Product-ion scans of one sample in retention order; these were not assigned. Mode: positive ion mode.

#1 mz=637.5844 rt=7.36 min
337.275 65
338.278 110
339.282 140
340.285 74
600.507 56
601.506 34
602.513 999
620.522 425

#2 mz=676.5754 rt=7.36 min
262.222 31
377.270 53
378.270 130
379.276 186
380.284 177
381.290 144
557.163 78
598.491 49
599.497 154
616.174 999
659.518 186

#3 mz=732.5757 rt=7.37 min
184.074 218
185.077 29
339.287 26
391.307 16
435.311 133
573.498 34
589.551 27
591.546 72
591.570 75
599.503 210
714.610 14
715.554 65
730.307 32
732.583 999

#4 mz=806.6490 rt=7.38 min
184.074 999
185.077 139
227.130 47
391.282 53
416.326 61
417.329 47
489.360 41
507.371 182
509.386 120
601.516 135
637.561 55
665.583 153
771.614 220
789.627 50

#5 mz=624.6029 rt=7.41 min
59.064 957
264.267 999
282.280 134
326.277 175
327.255 144
327.278 134
338.279 174
339.280 111
379.285 328
547.472 210
548.540 162
589.508 546
606.558 135
607.516 176

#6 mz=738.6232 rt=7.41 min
264.268 196
361.274 61
361.287 23
378.282 58
493.369 32
547.470 39
558.558 79
558.586 19
560.573 34
597.510 19
703.583 89
721.576 38
736.308 26
738.620 999

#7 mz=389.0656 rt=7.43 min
116.968 388
134.979 51
195.036 999
371.054 202
389.063 49

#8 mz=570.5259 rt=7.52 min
165.091 18
266.288 70
267.271 40
297.267 81
314.288 190
315.273 44
332.293 42
522.531 27
535.458 39
535.482 37
552.520 580
553.417 25
570.527 999

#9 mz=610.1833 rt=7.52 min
147.066 26
221.085 117
266.999 112
281.051 130
311.259 26
313.274 33
339.290 29
355.070 591
400.985 76
415.035 45
489.055 26
575.503 84
577.120 29
610.183 999

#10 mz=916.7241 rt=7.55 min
184.072 26
277.216 45
293.213 26
309.278 20
487.348 33
589.483 119
599.508 23
601.438 31
605.478 107
643.455 173
881.686 329
898.691 20
899.698 236
916.717 999

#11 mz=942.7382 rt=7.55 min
184.074 96
277.215 50
293.212 46
599.506 40
601.519 26
615.495 191
627.456 41
631.493 188
643.455 201
645.474 33
748.620 763
907.700 485
925.707 364
942.730 999

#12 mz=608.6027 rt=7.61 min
165.089 62
264.268 62
313.271 95
327.082 116
384.145 112
439.205 169
440.205 455
495.269 291
496.271 999
552.331 934
573.491 106
575.505 127
590.587 368
591.496 60

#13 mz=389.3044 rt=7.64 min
116.968 428
134.979 76
152.989 30
195.036 999
371.053 277
389.305 375

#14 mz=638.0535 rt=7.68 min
337.275 393
338.278 452
339.290 437
340.294 499
602.522 999
620.532 256

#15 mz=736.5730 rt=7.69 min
184.074 36
263.237 28
436.314 23
437.294 18
437.321 21
439.307 217
463.304 259
491.370 56
547.471 37
575.503 437
603.526 56
701.544 32
719.587 23
736.576 999

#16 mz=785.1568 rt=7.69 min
57.075 75
184.073 255
185.083 35
252.270 41
265.271 125
463.311 165
604.591 79
606.617 63
622.605 62
641.581 162
642.585 227
643.590 999
643.631 65
644.591 130

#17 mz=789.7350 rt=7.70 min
125.000 31
184.074 999
185.077 305
186.078 111
771.662 65
787.175 38

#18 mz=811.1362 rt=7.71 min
184.074 737
506.355 64
510.378 39
587.601 39
604.545 69
616.184 63
617.177 384
626.582 95
627.585 613
648.628 39
750.575 97
751.579 999
790.643 70
808.096 87

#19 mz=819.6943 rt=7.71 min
184.074 260
185.077 16
186.079 11
521.382 8
522.382 9
546.387 13
576.506 12
633.581 12
634.584 109
636.631 16
760.618 20
819.687 999

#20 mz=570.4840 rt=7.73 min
165.092 980
205.119 72
282.281 38
429.369 239
541.444 50
541.466 232
553.415 146
570.482 999

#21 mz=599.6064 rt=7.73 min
299.258 203
300.261 157
313.273 36
314.277 36
325.273 31
326.277 33
339.289 155
340.293 191
563.497 30
564.506 999
582.518 53

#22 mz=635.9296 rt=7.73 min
337.274 312
339.290 287
340.295 37
600.515 38
601.519 999
617.603 35
619.529 161

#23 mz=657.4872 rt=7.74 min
167.068 10
309.053 6
310.047 14
313.276 13
319.192 19
319.220 19
379.287 7
447.356 13
447.370 11
592.367 44
616.179 54
616.193 18
639.535 14
657.484 999

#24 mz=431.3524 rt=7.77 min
57.074 28
116.968 133
134.980 51
165.090 73
166.094 54
167.070 131
181.086 30
195.037 393
203.108 55
217.118 38
221.121 28
237.082 667
403.354 26
431.352 999

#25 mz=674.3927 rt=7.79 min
135.118 70
159.140 76
301.245 69
337.275 647
339.291 147
363.298 114
365.309 336
375.286 271
614.174 630
614.194 495
616.143 99
616.178 999
639.546 480
657.536 307

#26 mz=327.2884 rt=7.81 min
55.058 8
55.063 11
57.058 16
57.075 31
57.079 29
69.071 13
71.089 43
81.071 9
85.107 28
95.095 25
201.092 29
215.025 15
271.257 102
327.289 999

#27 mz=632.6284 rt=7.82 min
250.252 147
252.273 37
260.242 31
262.257 103
264.267 353
268.261 60
282.276 82
288.241 40
293.210 102
294.222 61
328.291 43
596.582 54
614.588 537
632.632 999

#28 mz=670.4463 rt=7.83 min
126.055 211
144.070 158
186.077 210
204.086 597
264.270 634
313.257 188
314.257 173
339.294 320
340.295 172
551.506 454
614.616 198
632.633 999
650.630 158
670.450 522

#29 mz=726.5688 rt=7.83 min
339.287 32
379.282 67
405.301 139
407.316 105
429.300 76
431.309 22
550.494 30
551.492 38
579.533 20
621.493 55
649.523 41
709.546 43
709.573 26
726.566 999

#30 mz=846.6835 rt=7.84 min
293.211 150
519.440 288
546.387 29
547.396 65
548.403 26
549.414 483
549.486 22
601.518 26
603.528 26
629.476 627
661.605 49
811.643 67
829.654 125
846.677 999

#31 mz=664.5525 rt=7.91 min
313.273 229
314.278 405
315.278 208
316.271 93
367.286 215
379.282 188
389.306 101
390.308 261
391.309 206
407.314 72
559.470 91
587.504 99
629.541 568
647.552 999

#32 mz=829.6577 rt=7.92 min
125.001 54
184.074 999
185.076 182
186.079 54
293.210 145
519.441 291
531.395 33
532.400 54
549.415 297
629.479 619
783.669 62
794.639 33
801.677 60
811.645 161

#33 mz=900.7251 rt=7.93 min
571.474 39
585.449 34
589.482 38
601.517 392
603.531 220
613.485 44
741.558 34
842.667 69
865.689 83
882.678 31
882.710 46
883.694 68
883.770 76
900.720 999

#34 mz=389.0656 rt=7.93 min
116.969 333
134.979 52
195.036 999
371.053 168
389.066 46

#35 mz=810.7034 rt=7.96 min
184.073 999
262.254 70
264.269 214
530.394 74
600.505 38
612.606 133
616.565 120
625.516 57
627.586 55
630.616 489
648.628 55
751.547 51
751.584 52
792.671 923

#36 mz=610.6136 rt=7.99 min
252.269 56
263.234 59
264.268 343
264.288 36
282.290 74
311.263 43
313.275 559
337.275 516
339.289 95
340.285 67
575.504 999
593.513 57
595.502 39
610.621 132

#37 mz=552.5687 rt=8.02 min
57.079 28
95.086 21
239.235 16
264.266 22
268.301 475
284.295 134
286.311 41
296.330 37
534.556 195
534.577 67
534.596 18
550.820 19
552.569 999

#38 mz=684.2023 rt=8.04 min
147.067 29
207.032 38
221.084 60
266.999 40
281.053 50
295.105 20
324.987 19
341.018 265
355.070 170
359.024 16
400.983 35
429.088 331
489.053 12
684.201 999

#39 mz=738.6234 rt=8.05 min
265.256 42
361.269 34
438.329 35
439.303 443
439.336 189
465.322 667
465.354 238
467.373 116
493.390 196
523.475 78
549.489 170
577.519 999
605.538 57
721.575 50

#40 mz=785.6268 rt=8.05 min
184.074 68
277.217 68
491.410 105
503.377 21
505.390 117
512.402 21
529.396 17
580.535 22
613.481 198
643.598 16
644.609 135
750.630 32
767.636 13
785.622 999

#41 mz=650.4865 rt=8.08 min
250.254 69
252.266 149
262.255 425
263.258 50
264.269 999
280.263 60
282.279 281
337.274 96
339.294 65
355.322 66
610.602 76
614.612 54
615.536 345
632.636 635

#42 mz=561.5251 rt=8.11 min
57.084 7
67.055 10
71.087 20
79.060 5
81.082 5
85.104 14
123.116 10
277.222 35
561.524 999

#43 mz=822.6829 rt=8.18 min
125.000 45
184.074 252
293.212 166
495.439 228
521.383 68
549.413 345
577.443 135
605.476 343
633.503 57
763.638 94
797.681 66
805.654 83
815.700 110
822.692 999

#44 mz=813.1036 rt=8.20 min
184.073 650
264.269 214
265.268 683
384.398 473
491.367 383
493.383 414
601.522 551
620.640 444
627.525 426
631.615 344
632.625 999
634.631 249
671.614 412
794.663 247

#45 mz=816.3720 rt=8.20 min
125.001 54
184.074 999
185.076 80
797.686 49
798.693 36
813.115 32
814.109 40

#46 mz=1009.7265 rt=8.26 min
184.073 145
599.505 31
613.480 43
769.595 31
815.697 999
1009.732 680

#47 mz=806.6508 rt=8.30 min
184.074 28
195.036 66
507.370 329
509.385 45
509.418 36
533.383 29
547.473 34
561.452 27
575.505 39
603.533 158
617.509 33
771.650 88
789.650 53
806.655 999

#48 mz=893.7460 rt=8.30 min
277.217 73
515.411 33
595.472 45
599.503 343
611.465 41
613.483 999
615.493 48
769.599 81
779.619 256
793.634 32
875.713 537

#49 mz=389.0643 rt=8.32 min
116.969 325
134.979 44
195.037 999
371.055 163
389.065 57

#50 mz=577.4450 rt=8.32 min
81.074 10
95.089 6
123.119 8
239.242 7
275.198 18
292.300 9
293.210 205
575.617 8
575.694 10
577.445 999

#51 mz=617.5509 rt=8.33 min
250.253 105
251.257 61
262.253 999
263.257 806
264.268 59
265.270 49
280.264 134
281.267 114
587.593 94
599.596 287

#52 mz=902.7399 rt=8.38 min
573.487 144
574.491 40
575.496 70
587.470 48
603.531 65
604.466 64
605.469 76
613.483 47
630.480 82
631.485 98
849.698 56
867.701 166
885.703 53
902.742 999

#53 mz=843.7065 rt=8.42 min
116.969 23
184.074 99
195.036 318
196.041 44
277.218 32
544.409 25
549.487 127
561.451 94
587.466 49
589.484 40
615.499 153
825.700 60
826.659 46
843.704 999

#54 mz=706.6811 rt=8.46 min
59.064 214
264.271 21
383.318 61
384.320 117
385.321 87
409.331 36
432.318 35
433.324 22
491.408 26
517.424 31
601.508 52
630.617 43
689.559 52
706.680 999

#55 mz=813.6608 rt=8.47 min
179.143 17
184.073 110
277.216 176
519.439 279
531.408 23
533.418 229
613.483 423
628.540 50
795.667 24
813.664 999

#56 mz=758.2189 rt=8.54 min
147.066 30
207.033 21
221.084 49
266.999 15
281.052 214
295.103 13
299.062 14
326.966 24
341.017 111
355.070 82
415.037 70
429.091 123
503.107 166
758.222 999

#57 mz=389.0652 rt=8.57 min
116.969 337
134.979 46
195.036 999
371.055 171
389.066 46

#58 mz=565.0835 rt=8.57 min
116.969 40
195.036 320
268.952 31
310.998 61
329.007 138
353.045 34
371.055 999
565.082 64

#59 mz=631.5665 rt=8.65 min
250.254 75
251.256 56
262.254 999
263.256 768
275.200 63
280.264 165
281.267 125
293.211 785
294.215 80
601.610 101
613.611 349
629.493 55
629.613 48
631.566 911

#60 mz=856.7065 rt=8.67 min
184.074 92
195.036 59
557.423 24
559.436 73
599.502 38
601.519 36
611.462 29
662.536 48
676.662 32
715.648 49
821.667 24
838.704 26
839.675 142
856.696 999

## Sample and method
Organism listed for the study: Homo sapiens/Rattus norvegicus
Study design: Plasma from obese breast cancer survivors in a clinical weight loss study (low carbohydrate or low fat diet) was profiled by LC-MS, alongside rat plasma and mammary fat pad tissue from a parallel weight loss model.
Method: QTOF positive mode
Study: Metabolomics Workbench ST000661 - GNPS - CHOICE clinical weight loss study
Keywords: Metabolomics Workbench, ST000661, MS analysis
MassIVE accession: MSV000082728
